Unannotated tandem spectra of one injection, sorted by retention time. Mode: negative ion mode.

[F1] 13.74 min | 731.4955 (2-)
[1454.8972: 9; 572.2463: 8; 295.2636: 34; 280.2375: 14; 279.2325: 100; 253.6548: 8; 251.1189: 8; 152.9951: 12; 139.5172: 7; 137.1849: 8; 109.9614: 8]

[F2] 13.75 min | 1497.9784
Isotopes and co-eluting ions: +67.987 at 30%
[1497.9836: 10; 678.7973: 5; 558.1362: 5; 415.2257: 17; 411.0916: 5; 307.2663: 13; 305.2481: 9; 281.2483: 17; 280.2338: 5; 279.2329: 100; 162.9732: 5; 152.9949: 32; 128.9683: 4]

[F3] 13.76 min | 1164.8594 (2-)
[2007.5687: 11; 1843.7865: 10; 1310.9700: 9; 720.1403: 12; 322.3942: 10; 282.2520: 18; 281.2480: 72; 280.2351: 16; 279.2326: 100; 215.6728: 47]

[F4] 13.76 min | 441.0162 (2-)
[441.0170: 100; 316.9861: 5; 270.1315: 4; 251.4852: 4; 215.2994: 7; 215.2740: 28; 109.6155: 4; 96.9589: 9; 96.7897: 4; 95.5546: 5; 69.4683: 4; 62.7978: 4; 60.8807: 5; 60.8777: 9]

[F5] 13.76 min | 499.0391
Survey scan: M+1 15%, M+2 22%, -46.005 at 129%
[468.7071: 12; 453.0316: 100; 350.2888: 11; 215.2724: 84; 213.0160: 12; 187.0958: 11; 147.0831: 12]

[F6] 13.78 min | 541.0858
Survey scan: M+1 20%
[497.0961: 100; 257.0042: 5; 213.0140: 78; 195.0229: 10; 61.0066: 4; 61.0037: 3]

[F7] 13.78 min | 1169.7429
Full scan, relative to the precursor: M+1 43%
[662.5426: 9; 415.2242: 19; 384.4106: 9; 295.3574: 9; 281.2487: 31; 280.2330: 9; 279.2328: 100; 210.0850: 9; 152.9951: 28]

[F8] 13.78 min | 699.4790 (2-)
[864.1787: 7; 761.4497: 6; 282.2528: 12; 281.2486: 100; 280.2372: 6; 279.2328: 63; 271.2021: 5; 255.2330: 37; 254.2200: 8; 253.2170: 51; 236.5227: 6; 227.2018: 23; 162.2932: 5; 152.9950: 28; 142.0530: 5; 104.9256: 5]

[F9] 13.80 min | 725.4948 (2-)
[415.2267: 10; 282.2528: 11; 281.2487: 100; 280.2365: 11; 279.2329: 86; 152.9950: 19]

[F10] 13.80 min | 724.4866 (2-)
[415.2271: 6; 281.2487: 35; 280.2368: 17; 279.2329: 100; 152.9950: 14]

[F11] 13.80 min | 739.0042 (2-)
[415.2245: 9; 309.2785: 4; 308.2677: 8; 307.2643: 52; 282.2521: 10; 281.2485: 56; 280.2362: 21; 279.2329: 100; 152.9951: 22]

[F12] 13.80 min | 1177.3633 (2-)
[2029.7153: 5; 1380.5480: 5; 1171.7487: 4; 1008.9388: 4; 956.5563: 5; 836.8747: 5; 415.2255: 12; 302.1851: 6; 282.2517: 15; 281.2487: 100; 280.2349: 13; 279.2328: 89; 253.2175: 7; 251.3199: 4; 235.6129: 3; 210.0290: 4]

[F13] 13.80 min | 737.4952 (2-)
[1466.8302: 4; 1429.2058: 4; 1020.4639: 3; 702.8536: 3; 652.6568: 3; 638.1847: 3; 555.2396: 4; 415.2266: 10; 396.3478: 4; 367.9680: 4; 332.5769: 3; 307.2640: 24; 305.2493: 11; 302.1926: 6; 283.2607: 3; 281.2481: 26; 280.2367: 12; 279.2329: 100; 255.2332: 3; 185.2055: 3; 165.4397: 3; 152.9951: 18; 138.6869: 3]

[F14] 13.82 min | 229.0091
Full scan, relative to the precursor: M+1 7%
[229.0090: 100]

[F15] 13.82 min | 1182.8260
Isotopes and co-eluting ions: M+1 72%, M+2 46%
[730.3736: 36; 706.2758: 48; 704.3621: 39; 302.1899: 100; 197.1288: 59; 155.0826: 39]

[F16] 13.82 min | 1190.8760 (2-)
[1597.0083: 5; 870.6351: 5; 710.3821: 7; 630.6684: 5; 415.2249: 13; 330.6153: 4; 308.2697: 5; 307.2646: 18; 282.2521: 22; 281.2486: 100; 280.2366: 19; 279.2329: 98]

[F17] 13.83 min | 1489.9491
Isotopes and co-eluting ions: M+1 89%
[1243.4447: 8; 871.4346: 8; 708.7946: 10; 415.2253: 23; 281.2492: 50; 279.2330: 100; 237.8192: 7; 152.9954: 28]

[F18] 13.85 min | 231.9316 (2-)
[224.7344: 4; 218.9243: 14; 217.0268: 15; 215.6820: 5; 204.9913: 5; 191.9937: 4; 187.9414: 56; 186.9338: 37; 176.9413: 5; 175.9413: 98; 157.9305: 9; 147.9462: 15; 144.9230: 26; 143.9515: 46; 142.9435: 27; 129.9358: 25; 116.9277: 54; 115.9199: 76; 113.9409: 9; 100.9324: 33; 99.9248: 100; 93.7968: 4; 85.9456: 7; 84.9377: 24; 60.7223: 6; 54.8257: 4]

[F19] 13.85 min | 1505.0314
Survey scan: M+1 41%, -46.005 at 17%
[889.0992: 5; 724.5109: 6; 723.4976: 9; 714.1968: 5; 710.6808: 6; 443.2604: 6; 433.2359: 10; 415.2270: 20; 308.2682: 9; 307.2652: 45; 302.1838: 11; 282.8869: 6; 280.2372: 27; 279.2333: 100; 152.9954: 46]

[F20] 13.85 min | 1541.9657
[1473.9617: 13; 855.4547: 14; 679.8846: 9; 415.2274: 12; 412.0830: 12; 302.1892: 27; 298.5160: 9; 281.2480: 59; 279.2335: 100; 271.8763: 10; 152.9951: 28; 134.6478: 7; 131.1271: 11]

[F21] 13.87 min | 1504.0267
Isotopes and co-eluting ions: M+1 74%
[1448.2687: 4; 723.4944: 15; 644.2222: 5; 535.4039: 4; 445.2578: 4; 443.2534: 4; 433.2370: 7; 415.2251: 19; 319.6589: 4; 307.2644: 51; 305.2487: 5; 281.2475: 12; 280.2359: 9; 279.2327: 100; 218.3504: 4; 216.4988: 14; 216.4736: 5; 152.9949: 45; 108.4323: 3]

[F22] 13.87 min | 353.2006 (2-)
[353.2005: 100; 332.9982: 5; 324.0909: 3; 312.9919: 4; 266.9861: 6; 215.5838: 16; 215.5579: 6; 211.9873: 3; 159.5444: 3; 117.9808: 3; 102.9252: 4; 96.9589: 37; 60.8374: 5]

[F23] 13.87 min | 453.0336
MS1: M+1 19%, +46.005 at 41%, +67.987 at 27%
[453.0340: 100; 341.8311: 6; 239.0102: 7; 213.0139: 51; 143.0107: 20; 61.0599: 6]

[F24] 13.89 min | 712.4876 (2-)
[415.2273: 5; 391.2267: 8; 282.2525: 6; 281.2487: 78; 280.2373: 9; 279.2330: 100; 256.2374: 4; 255.2327: 48; 253.2175: 7; 152.9949: 20]

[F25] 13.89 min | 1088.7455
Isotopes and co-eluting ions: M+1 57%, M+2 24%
[1088.7487: 48; 893.6156: 44; 618.9575: 25; 512.8040: 24; 373.7886: 22; 302.1950: 27; 225.1608: 25; 197.1297: 100; 186.1241: 64; 155.0819: 59; 143.1181: 53; 79.8710: 19]

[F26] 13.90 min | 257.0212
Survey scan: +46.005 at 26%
[257.0219: 43; 236.9959: 11; 228.9895: 11; 221.8419: 100; 220.8456: 18; 219.8449: 40; 217.9309: 17; 216.9891: 23; 213.0140: 87; 209.0023: 5; 197.0034: 8; 188.9971: 7; 112.9847: 6]

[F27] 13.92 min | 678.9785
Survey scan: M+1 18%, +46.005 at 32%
[678.9749: 14; 618.6335: 4; 322.6708: 6; 314.9860: 17; 169.9471: 4; 166.9918: 100; 103.9162: 5; 61.0084: 10]

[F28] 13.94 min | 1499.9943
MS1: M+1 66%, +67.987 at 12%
[1499.9719: 13; 881.4722: 4; 855.4575: 4; 591.2062: 4; 415.2242: 12; 394.0057: 3; 309.2805: 9; 307.2633: 18; 305.2500: 4; 281.2497: 23; 280.2368: 4; 279.2328: 100; 270.9618: 3; 254.9441: 8; 152.9949: 27]

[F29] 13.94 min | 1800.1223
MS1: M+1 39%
[1501.5222: 27; 302.2321: 32; 216.6204: 100; 133.3091: 27]

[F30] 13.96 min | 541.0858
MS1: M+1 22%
[497.0951: 100; 360.6714: 3; 257.0043: 5; 231.0241: 4; 213.0139: 85; 212.9500: 3; 195.0233: 10; 61.0089: 5]

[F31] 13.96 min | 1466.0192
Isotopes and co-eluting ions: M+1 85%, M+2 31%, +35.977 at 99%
[415.2255: 16; 302.1878: 24; 295.2654: 24; 281.2492: 27; 280.1585: 13; 279.2328: 100; 276.9814: 10; 247.7519: 11; 152.9954: 43; 149.9626: 13]

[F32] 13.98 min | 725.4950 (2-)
[415.2244: 10; 282.2525: 12; 281.2486: 100; 280.2375: 12; 279.2328: 99; 255.2337: 5; 152.9948: 21]

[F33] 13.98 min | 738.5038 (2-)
[710.0389: 7; 415.2252: 8; 357.2856: 4; 309.2796: 13; 307.2636: 30; 305.2501: 8; 303.2330: 8; 281.2485: 44; 280.2362: 11; 279.2327: 100; 268.0284: 4; 255.2317: 8; 196.2944: 4; 185.9513: 4; 158.7831: 4; 152.9945: 17]

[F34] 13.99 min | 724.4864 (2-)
[1419.8574: 4; 1098.7279: 4; 709.9226: 5; 648.6077: 4; 415.2242: 7; 391.1242: 3; 303.7117: 4; 302.2356: 13; 281.2485: 26; 280.2366: 19; 279.2329: 100; 223.6484: 3; 152.9949: 15; 118.4430: 3; 107.6632: 4]

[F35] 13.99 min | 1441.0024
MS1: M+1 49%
[710.0334: 34; 708.3477: 26; 625.5312: 26; 588.2115: 23; 302.1890: 79; 281.2492: 32; 279.2328: 100; 269.2468: 27; 267.2340: 27; 152.9954: 61; 127.1484: 27]

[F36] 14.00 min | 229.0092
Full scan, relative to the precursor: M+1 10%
[229.0091: 100]

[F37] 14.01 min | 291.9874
[291.9871: 99; 228.0250: 100; 77.9643: 4]

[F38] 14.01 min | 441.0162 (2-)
[441.0152: 100; 421.0069: 6; 302.2357: 5; 225.1831: 4; 220.1854: 4; 215.6618: 17; 215.6364: 9; 212.8566: 4; 99.4358: 4; 97.5048: 4; 96.9590: 13; 61.3785: 4; 60.8258: 7]

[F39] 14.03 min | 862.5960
[337.2062: 46; 302.1937: 85; 213.0141: 100; 61.0016: 92]

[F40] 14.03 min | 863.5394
[721.2882: 27; 517.3597: 25; 302.1883: 44; 213.0142: 100; 159.0500: 26; 61.0015: 44]

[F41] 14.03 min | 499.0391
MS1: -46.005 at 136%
[453.0339: 100; 377.9830: 13; 215.2665: 70; 213.0131: 27; 102.9404: 11; 66.9976: 13]

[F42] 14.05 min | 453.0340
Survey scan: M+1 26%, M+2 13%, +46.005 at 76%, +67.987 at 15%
[453.0341: 100; 239.0136: 7; 216.2588: 5; 213.0147: 49; 175.9111: 5; 150.8894: 6; 149.9817: 5; 143.0105: 24; 139.0227: 5; 129.9710: 6; 61.0046: 9; 61.0015: 6]

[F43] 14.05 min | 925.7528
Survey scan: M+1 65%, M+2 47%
[494.3633: 96; 292.6525: 97; 288.1663: 100; 216.0574: 85; 140.6693: 96; 101.3244: 86; 95.3159: 77; 84.4609: 81]

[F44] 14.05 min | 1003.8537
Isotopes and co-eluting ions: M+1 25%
[878.6912: 29; 706.7157: 57; 402.0351: 34; 302.1917: 100; 219.8169: 29; 172.9995: 33; 164.1050: 30; 84.9441: 32]

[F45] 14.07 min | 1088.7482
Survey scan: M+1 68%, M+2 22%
[1088.7329: 38; 893.6158: 52; 761.3378: 27; 508.3448: 32; 465.8305: 27; 366.7616: 31; 236.7938: 27; 197.1291: 100; 186.1251: 45; 183.1139: 30; 155.0823: 85; 143.1183: 78; 101.0711: 34]

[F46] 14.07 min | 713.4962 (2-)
[415.2274: 3; 391.2245: 4; 282.2530: 10; 281.2490: 100; 280.2380: 7; 279.2334: 45; 256.2372: 4; 255.2332: 44; 253.2173: 4; 152.9953: 19]

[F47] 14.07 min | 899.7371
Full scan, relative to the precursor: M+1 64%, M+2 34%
[806.6318: 52; 709.0298: 68; 549.4435: 52; 302.2397: 100; 138.0080: 62]

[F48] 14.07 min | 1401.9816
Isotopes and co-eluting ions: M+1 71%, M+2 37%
[698.6210: 11; 494.6685: 9; 432.0719: 10; 391.2269: 31; 281.2501: 43; 279.2341: 26; 255.2330: 100; 253.2174: 35; 170.9018: 10; 152.9952: 42]

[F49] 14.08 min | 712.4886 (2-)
[1344.7894: 7; 1242.8032: 8; 282.2543: 8; 281.2485: 88; 279.2328: 100; 255.2327: 62; 253.2174: 11; 189.0795: 7; 152.9951: 33; 127.3701: 6; 126.0757: 6]

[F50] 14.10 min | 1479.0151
[937.3853: 14; 415.2263: 17; 367.8616: 12; 307.2633: 19; 281.2489: 39; 280.2359: 22; 279.2325: 100; 177.8084: 12; 152.9956: 61]

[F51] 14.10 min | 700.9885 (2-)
[391.2234: 10; 302.1902: 7; 282.2521: 12; 281.2487: 77; 280.2361: 8; 279.2329: 46; 256.2370: 13; 255.2328: 100; 253.2170: 14; 152.9949: 23]

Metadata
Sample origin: Mus musculus
Acquired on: Thermo Q Exactive HF-X Orbitrap
Study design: Mice carrying the p53 K316P mutation, which shifts p53 toward the cytoplasm, show higher liver lipid levels. Liver lipidomics compared four wild type and four K316P mutant mice to probe the mechanism.
Genotype: p53 K316P mutant
Method: reversed phase C18 lipidomics, positive/negative switching
Material: liver
Strain: C57BL/6J
Extract: water/methanol/MTBE liquid-liquid partition
Project: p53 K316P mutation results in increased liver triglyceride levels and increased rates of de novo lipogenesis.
